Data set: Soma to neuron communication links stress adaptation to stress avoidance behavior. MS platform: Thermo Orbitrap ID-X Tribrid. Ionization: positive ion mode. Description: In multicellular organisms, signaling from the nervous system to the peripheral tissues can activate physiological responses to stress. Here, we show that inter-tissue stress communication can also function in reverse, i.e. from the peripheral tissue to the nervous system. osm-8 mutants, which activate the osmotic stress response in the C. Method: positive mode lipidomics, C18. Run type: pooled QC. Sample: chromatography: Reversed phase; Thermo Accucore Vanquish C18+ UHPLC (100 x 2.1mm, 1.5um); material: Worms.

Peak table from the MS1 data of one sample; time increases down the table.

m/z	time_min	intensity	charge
824.557	14.08	2.1e5	-
787.556	14.11	1.8e5	-
810.600	14.16	6.2e5	1
740.559	14.16	6.1e5	-
1437.045	14.16	5.7e5	1
608.525	14.16	5.6e5	-
720.511	14.19	1.7e6	-
758.605	14.19	8.7e5	1
663.424	14.19	7.7e5	1
706.536	14.19	7.6e5	-
607.391	14.19	6.9e5	-
772.584	14.19	6.3e5	1
770.605	14.19	5.6e5	1
758.569	14.19	4.7e5	-
794.566	14.19	3.8e5	-
1406.999	14.19	3.4e5	1
750.602	14.19	3.0e5	-
694.494	14.19	2.8e5	-
1475.061	14.19	1.9e5	-
1457.015	14.19	1.8e5	-
1325.900	14.21	1.7e6	1
1347.882	14.21	1.4e6	1
722.527	14.21	1.2e6	1
1463.062	14.21	1.2e6	1
1430.995	14.21	9.1e5	1
664.419	14.21	7.8e5	-
778.591	14.21	7.2e5	1
730.538	14.21	3.5e5	-
1320.987	14.21	1.7e5	-
663.416	14.24	1.6e6	1
794.586	14.24	1.5e6	1
684.556	14.24	1.4e6	1
862.631	14.24	5.7e5	-
551.328	14.24	4.9e5	-
608.391	14.24	4.8e5	-
663.395	14.24	3.5e5	-
793.564	14.24	3.5e5	-
1070.757	14.24	3.1e5	-
774.540	14.24	2.9e5	1
806.606	14.24	2.8e5	-
786.536	14.24	2.3e5	-
648.427	14.24	2.1e5	-
748.585	14.26	1.1e6	1
1439.084	14.26	8.3e5	-
808.621	14.26	6.2e5	-
741.577	14.26	6.0e5	-
620.524	14.26	4.2e5	-
1380.984	14.26	3.7e5	1
701.409	14.26	2.0e5	-
656.582	14.29	3.1e5	-
1321.044	14.31	9.9e5	1
497.529	14.31	6.2e5	1
797.614	14.31	5.5e5	-
1325.999	14.31	5.0e5	1
644.619	14.31	3.8e5	1
461.508	14.31	3.2e5	1
1349.075	14.34	5.0e5	1
1304.018	14.34	3.9e5	1
627.592	14.34	2.8e5	-
802.596	14.34	2.8e5	-
771.636	14.34	2.0e5	-
740.520	14.34	1.7e5	-
833.656	14.34	1.5e5	-
769.608	14.34	1.5e5	-
469.498	14.36	1.8e6	1
776.607	14.36	1.4e6	-
433.477	14.36	9.9e5	1
632.525	14.36	8.5e5	1
1304.117	14.36	7.8e5	1
1441.180	14.36	7.5e5	1
742.692	14.36	7.4e5	1
1415.164	14.36	6.6e5	1
1282.136	14.36	6.3e5	1
760.585	14.36	5.9e5	1
700.645	14.36	5.0e5	1
714.660	14.36	4.6e5	1
1327.193	14.36	3.7e5	1
1463.161	14.36	2.4e5	1
679.527	14.36	2.3e5	-
451.487	14.36	2.2e5	-
797.587	14.36	2.2e5	-
1437.146	14.36	1.8e5	-
672.614	14.36	1.5e5	-
858.598	14.36	1.5e5	-
776.581	14.39	2.3e5	-
462.270	14.39	1.9e5	-
476.285	14.39	1.8e5	-
621.528	14.39	1.8e5	-
796.621	14.41	9.5e5	1
432.259	14.41	1.9e5	-
745.621	14.41	1.4e5	-
686.572	14.44	1.5e6	1
663.496	14.44	1.3e6	1
1073.308	14.44	2.5e5	1
688.528	14.44	2.2e5	-
432.295	14.44	2.1e5	-
1072.307	14.44	2.1e5	-
388.269	14.44	2.0e5	-
434.275	14.44	1.9e5	-
478.301	14.44	1.8e5	-
